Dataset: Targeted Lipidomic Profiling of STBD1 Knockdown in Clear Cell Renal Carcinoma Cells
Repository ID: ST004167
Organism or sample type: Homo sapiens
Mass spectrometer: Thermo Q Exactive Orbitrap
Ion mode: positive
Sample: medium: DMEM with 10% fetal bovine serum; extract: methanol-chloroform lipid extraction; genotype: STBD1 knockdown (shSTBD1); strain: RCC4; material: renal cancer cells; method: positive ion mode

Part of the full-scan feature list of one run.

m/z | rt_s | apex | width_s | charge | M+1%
439.2130 | 525 | 1.3e5 | 15 | - | -
868.6432 | 525 | 1.0e5 | 6 | - | -
788.5167 | 527 | 5.0e5 | 6 | - | -
778.5716 | 527 | 1.5e5 | 8 | - | -
518.9611 | 527 | 1.5e5 | 8 | - | -
899.5595 | 527 | 1.2e5 | 8 | - | -
776.0981 | 530 | 5.2e5 | 7 | - | -
1511.1727 | 530 | 4.5e5 | 7 | 1 | 94
1521.1569 | 531 | 2.5e5 | 13 | 1 | 86
367.3204 | 531 | 1.3e5 | 12 | - | -
886.6316 | 533 | 3.3e5 | 9 | - | -
569.5041 | 534 | 6.8e5 | 6 | - | -
575.5860 | 534 | 5.7e5 | 9 | - | -
618.6523 | 534 | 4.0e5 | 7 | - | -
1523.1149 | 534 | 3.9e5 | 9 | 1 | 136
297.2421 | 534 | 3.6e5 | 21 | - | -
1563.2062 | 534 | 3.4e5 | 7 | 1 | 81
619.6556 | 534 | 3.2e5 | 6 | - | -
840.5865 | 534 | 2.5e5 | 13 | - | -
1446.1675 | 534 | 2.5e5 | 6 | - | -
848.6149 | 534 | 2.4e5 | 9 | - | -
811.6661 | 536 | 2.0e5 | 13 | - | -
780.5871 | 536 | 2.0e5 | 12 | - | -
506.4934 | 537 | 6.2e5 | 6 | - | -
836.5423 | 537 | 2.3e5 | 19 | - | -
279.2317 | 537 | 1.9e5 | 31 | - | -
267.1953 | 537 | 1.0e5 | 8 | - | -
796.5819 | 539 | 6.6e5 | 12 | 1 | 56
796.5276 | 539 | 2.8e5 | 8 | - | -
655.5667 | 540 | 5.2e5 | 8 | 1 | 56
906.6072 | 540 | 4.1e5 | 5 | - | -
911.5641 | 540 | 2.8e5 | 6 | 1 | 32
1074.6915 | 540 | 1.5e5 | 6 | - | -
833.5528 | 540 | 1.4e5 | 11 | 1 | 51
1541.1236 | 540 | 1.1e5 | 9 | - | -
822.6001 | 542 | 6.3e5 | 11 | 1 | 52
736.5276 | 542 | 4.4e5 | 8 | 1 | 31
810.5394 | 542 | 2.0e5 | 9 | - | -
785.0816 | 542 | 1.6e5 | 8 | 1 | 40
735.3319 | 542 | 9.4e4 | 9 | - | -
